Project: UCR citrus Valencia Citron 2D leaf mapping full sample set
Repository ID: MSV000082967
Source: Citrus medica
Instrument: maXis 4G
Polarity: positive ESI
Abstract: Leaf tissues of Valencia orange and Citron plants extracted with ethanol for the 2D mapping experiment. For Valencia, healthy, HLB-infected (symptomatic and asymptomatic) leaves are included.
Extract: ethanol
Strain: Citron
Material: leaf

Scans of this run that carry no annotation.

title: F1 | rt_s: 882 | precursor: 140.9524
98.9748 | 13 / 111.9493 | 8 / 114.9364 | 7 / 114.9837 | 9 / 118.9414 | 8 / 124.0238 | 7
129.9623 | 6 / 131.0245 | 7 / 131.9720 | 6 / 140.9514 | 100

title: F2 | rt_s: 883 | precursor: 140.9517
90.9468 | 10 / 98.9764 | 3 / 108.9583 | 6 / 111.9456 | 4 / 113.9648 | 13 / 116.9892 | 4
118.9939 | 4 / 130.9673 | 10 / 131.9504 | 6 / 140.9516 | 100

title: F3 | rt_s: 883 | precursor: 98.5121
77.9998 | 6 / 82.9951 | 4 / 86.0071 | 5 / 87.0040 | 100 / 88.0048 | 6 / 88.0226 | 7
89.9610 | 4 / 95.0134 | 5 / 96.0091 | 47 / 97.0114 | 22

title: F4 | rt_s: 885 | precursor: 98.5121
74.9358 | 4 / 77.9983 | 9 / 82.9948 | 3 / 86.0067 | 4 / 87.0042 | 100 / 89.9654 | 3
90.0084 | 9 / 90.9498 | 4 / 95.0121 | 4 / 96.0097 | 77

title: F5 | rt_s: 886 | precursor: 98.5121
77.0042 | 8 / 77.9979 | 31 / 87.0047 | 100 / 87.9999 | 8 / 88.0253 | 19 / 90.9475 | 8
92.0057 | 6 / 96.0085 | 52 / 96.1066 | 5 / 97.0084 | 29

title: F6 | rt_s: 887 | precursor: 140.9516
82.0240 | 8 / 84.9594 | 6 / 90.9494 | 11 / 98.9755 | 8 / 99.9838 | 8 / 113.9658 | 8
114.9340 | 8 / 116.9869 | 6 / 133.9662 | 9 / 140.9512 | 100

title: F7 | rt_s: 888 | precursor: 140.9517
82.0280 | 5 / 83.9494 | 8 / 108.9573 | 13 / 113.9496 | 5 / 118.9403 | 9 / 125.9593 | 5
131.9807 | 7 / 132.9513 | 7 / 133.9527 | 6 / 140.9518 | 100

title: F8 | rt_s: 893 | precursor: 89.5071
77.9987 | 15 / 86.0061 | 7 / 87.0040 | 100 / 88.0047 | 2

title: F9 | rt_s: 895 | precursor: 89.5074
77.0022 | 4 / 77.9979 | 8 / 86.0068 | 7 / 87.0039 | 100

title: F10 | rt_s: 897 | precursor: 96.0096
77.0013 | 3 / 77.9989 | 19 / 86.0069 | 6 / 87.0042 | 100 / 88.0048 | 3 / 90.9493 | 2
96.0098 | 51

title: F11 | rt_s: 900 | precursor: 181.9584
88.9336 | 15 / 97.9675 | 27 / 98.9731 | 20 / 113.9636 | 36 / 115.9812 | 13 / 130.9655 | 37
131.9733 | 30 / 141.9593 | 100 / 159.9686 | 82 / 160.9727 | 16
